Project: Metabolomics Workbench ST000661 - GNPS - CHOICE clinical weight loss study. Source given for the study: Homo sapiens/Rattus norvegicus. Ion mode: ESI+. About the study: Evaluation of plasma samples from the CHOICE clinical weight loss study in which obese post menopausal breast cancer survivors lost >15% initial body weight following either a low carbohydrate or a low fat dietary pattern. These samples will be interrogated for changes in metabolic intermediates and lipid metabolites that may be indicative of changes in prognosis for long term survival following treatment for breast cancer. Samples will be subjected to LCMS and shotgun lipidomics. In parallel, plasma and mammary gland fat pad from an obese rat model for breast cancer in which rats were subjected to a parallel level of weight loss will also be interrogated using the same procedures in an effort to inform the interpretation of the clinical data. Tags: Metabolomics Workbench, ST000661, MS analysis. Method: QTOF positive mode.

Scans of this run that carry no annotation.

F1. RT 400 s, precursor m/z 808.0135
180.041 10
180.061 38
184.070 95
184.089 39
385.271 77
390.273 28
466.260 46
466.273 100
490.361 16
493.397 32
600.515 17
772.605 59
789.589 80

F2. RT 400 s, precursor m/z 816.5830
146.983 1
184.074 3
547.475 1
611.528 2
611.562 1
629.558 1
631.431 1
631.565 66
633.522 9
675.537 3
757.516 19
799.609 1
799.643 1
816.584 100

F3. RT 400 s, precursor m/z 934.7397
275.199 4
277.218 5
293.211 13
294.211 1
367.249 3
465.344 2
467.370 3
483.384 2
491.407 3
519.322 1
519.348 4
543.360 1
545.383 4
545.414 2
577.447 1
589.483 20
605.479 30
607.492 1
643.455 36
661.448 1
757.587 2
763.582 1
775.575 22
781.588 2
785.625 1
799.610 3
816.635 2
817.603 1
853.751 1
863.679 2
865.721 1
881.687 28
899.702 33
899.756 3
916.717 2
934.735 100

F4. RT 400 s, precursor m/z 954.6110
184.073 14
760.586 100
954.619 18

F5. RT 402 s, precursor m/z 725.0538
81.071 1
91.056 1
105.070 1
117.070 1
119.086 2
121.101 2
129.055 1
129.069 1
131.085 2
133.102 3
135.116 1
145.101 1
147.117 2
157.101 1
171.116 2
185.132 2
203.178 6
266.284 8
269.225 4
279.266 4
284.294 1
287.238 1
330.278 2
360.131 1
361.274 100
362.278 4
363.110 1
364.261 58
365.264 3
420.287 1
438.299 3
484.282 7
583.507 26
706.520 6
722.230 1
722.250 2

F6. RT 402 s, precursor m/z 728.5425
85.065 1
117.067 1
203.179 1
204.183 1
206.189 1
216.186 1
242.201 1
247.238 1
264.269 6
266.283 1
282.284 3
284.308 3
361.281 2
362.280 9
363.277 17
364.284 10
364.309 3
365.272 11
366.096 1
366.268 7
366.290 3
366.309 1
367.271 8
368.297 1
530.530 2
548.543 7
566.564 2
585.494 1
585.513 2
586.528 1
587.526 7
587.554 1
710.544 7
710.596 14
710.636 3
728.540 100

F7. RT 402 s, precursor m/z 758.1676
60.085 1
86.101 3
125.001 6
184.073 100
186.814 2
616.526 2
739.659 2

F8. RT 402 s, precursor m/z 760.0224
86.099 1
124.999 7
184.073 100
185.076 12
186.077 1
496.334 1
522.384 2
605.555 4
758.149 4
758.189 11
758.282 5

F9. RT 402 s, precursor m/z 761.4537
86.099 2
125.000 4
184.073 100
185.076 19
759.170 7

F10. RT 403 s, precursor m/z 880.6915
124.999 1
145.104 1
166.068 2
184.074 30
277.220 1
337.277 2
383.323 2
409.291 2
409.331 1
411.302 2
411.341 1
489.353 2
517.425 4
517.458 2
529.387 4
533.423 8
545.380 4
572.384 2
595.477 2
599.513 1
601.530 2
603.526 1
611.463 3
629.488 2
711.553 3
793.641 2
795.640 9
810.597 10
811.645 12
811.670 1
822.600 3
827.619 4
845.657 2
862.675 8
862.724 2
880.690 100

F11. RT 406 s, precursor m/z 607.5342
81.072 4
83.089 3
95.090 3
97.099 2
121.101 4
122.110 2
123.118 3
133.100 3
135.115 2
149.128 4
151.158 2
161.132 2
162.158 2
176.150 2
219.206 2
233.190 5
235.204 4
261.221 2
263.239 2
264.241 2
277.220 3
294.219 3
304.310 2
309.242 31
309.266 2
310.245 29
311.259 4
312.263 7
336.255 3
337.212 7
337.275 50
338.276 75
498.436 8
570.665 3
572.471 100
590.486 79

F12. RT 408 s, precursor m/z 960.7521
277.215 4
293.210 11
491.375 4
491.389 2
505.348 3
517.426 2
519.344 2
521.346 2
533.420 2
545.376 4
561.379 3
599.491 2
611.465 2
613.471 4
615.496 15
629.469 3
631.494 22
632.508 2
643.456 17
777.598 3
783.577 3
785.596 5
791.619 6
801.586 10
807.613 2
809.638 2
825.626 2
873.703 5
891.709 11
907.697 11
907.748 4
909.733 2
925.708 24
942.728 2
942.749 3
960.751 100

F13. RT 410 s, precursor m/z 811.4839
86.098 2
125.000 6
184.073 100
185.076 25
524.369 1
525.374 1
786.601 2
809.027 10

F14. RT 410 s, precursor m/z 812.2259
86.098 3
124.999 6
184.073 100
185.076 17
809.031 3

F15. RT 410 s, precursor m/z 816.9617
184.073 30
185.076 9
186.072 2
186.078 2
188.079 3
265.251 2
627.536 1
631.564 100
631.609 4
633.539 13
757.521 3
781.569 1
799.616 4
811.614 4
814.062 3

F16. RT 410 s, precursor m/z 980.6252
184.072 11
784.133 1
786.603 100
911.710 1
980.640 13

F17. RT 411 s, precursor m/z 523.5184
85.105 2
98.110 3
253.273 5
254.275 4
255.274 1
264.269 13
265.271 29
265.290 4
266.276 30
267.279 9
283.280 7
284.281 5
285.288 1
493.508 1
523.518 100

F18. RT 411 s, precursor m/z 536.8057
73.048 2
147.064 18
149.054 1
207.031 5
221.084 5
222.084 2
223.064 3
248.982 2
248.989 2
262.248 3
265.023 10
280.255 1
281.050 100
282.057 14
283.029 2
299.058 11
324.989 3
326.964 16
327.963 4
341.017 10
342.021 5
415.035 24
503.105 36
504.104 7
504.122 5
518.491 2
519.137 19
520.140 13
520.177 2

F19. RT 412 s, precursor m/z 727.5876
81.071 4
109.102 4
121.105 4
265.254 5
266.279 4
280.273 4
288.267 4
290.281 4
306.277 4
337.272 74
338.210 4
338.277 76
338.312 4
339.289 100
340.292 95
363.291 60
364.262 27
364.293 76
365.263 21
388.262 52
389.265 37
390.279 41
391.283 36
461.288 5
462.301 7
463.298 8
568.527 4
578.511 4
585.520 9
586.527 87
709.532 13
725.221 7
725.253 4
725.279 4

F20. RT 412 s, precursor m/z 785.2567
184.072 100
185.080 5
306.274 4
617.558 2
739.448 5
782.542 2
782.574 2

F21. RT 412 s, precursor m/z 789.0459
86.098 2
125.000 5
184.073 100
185.076 28
186.077 11
786.113 4

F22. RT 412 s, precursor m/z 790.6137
125.001 1
184.073 14
185.076 6
186.078 6
187.080 1
339.288 1
352.284 1
605.551 60
790.613 100

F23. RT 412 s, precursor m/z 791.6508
184.072 5
185.077 3
186.078 5
187.081 2
188.080 1
341.309 1
605.549 14
606.552 100
650.521 1

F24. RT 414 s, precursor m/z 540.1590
73.048 3
147.066 8
148.069 3
149.065 6
150.064 3
209.036 3
221.095 2
222.088 2
223.083 5
225.058 2
252.257 2
264.269 9
265.272 8
281.050 13
282.052 11
283.050 50
283.286 2
284.051 15
285.048 20
301.059 3
327.969 2
328.961 8
329.967 7
330.961 8
343.013 3
344.016 2
345.011 5
417.038 6
418.031 7
419.031 19
503.492 2
507.103 42
521.513 19
523.136 32
523.172 2
540.162 100

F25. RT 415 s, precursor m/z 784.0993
71.072 2
125.000 3
149.133 2
184.073 100
184.899 2
185.077 12
337.269 2
496.378 2
642.553 5
724.478 2
765.635 4

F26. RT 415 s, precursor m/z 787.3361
86.098 2
125.001 5
184.074 100
185.077 9
784.108 2
785.106 4

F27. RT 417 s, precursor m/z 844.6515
184.073 39
417.341 2
493.379 1
520.448 3
529.391 3
533.419 3
546.412 1
547.374 3
547.395 1
550.428 1
559.365 1
564.400 2
564.424 2
573.497 1
599.501 5
599.520 1
599.543 2
601.519 3
617.506 2
644.459 2
653.549 14
653.580 1
659.587 5
703.562 17
782.644 4
784.084 3
784.499 3
785.527 3
786.600 100
794.619 2
809.616 3
826.649 18
826.687 2
826.707 2
827.640 2
837.823 1

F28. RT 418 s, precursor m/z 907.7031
151.113 1
179.143 1
184.094 1
277.217 5
293.210 1
337.272 1
351.251 1
399.324 1
489.350 1
491.372 2
529.393 1
533.400 1
578.448 1
597.485 1
609.449 1
613.483 21
615.495 2
616.480 1
625.444 1
627.461 17
629.479 2
631.502 1
735.590 1
775.587 1
783.582 2
791.605 1
793.598 2
871.677 1
889.627 1
889.693 14
907.704 100

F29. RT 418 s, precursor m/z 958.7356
261.220 1
275.201 2
277.217 3
293.212 23
367.248 2
491.375 2
505.350 1
529.389 2
531.406 1
543.370 1
597.492 4
611.473 1
613.482 10
625.447 1
627.461 8
629.476 13
631.493 51
641.442 2
643.456 5
659.451 35
783.572 3
791.615 1
801.587 2
805.591 1
807.606 2
823.608 3
825.626 1
889.693 7
905.686 4
907.702 10
923.698 40
940.714 2
941.705 10
955.683 1
955.721 1
958.734 100

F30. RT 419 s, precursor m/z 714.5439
83.084 1
95.096 1
121.102 1
135.119 1
245.217 1
263.237 3
278.288 1
280.301 4
280.316 1
293.284 2
313.280 1
325.274 3
337.274 47
339.288 10
341.296 1
376.259 4
378.276 26
378.310 1
383.310 1
390.273 2
407.316 2
441.320 6
460.278 4
551.503 5
551.529 1
573.489 1
573.527 12
696.525 3
714.536 100
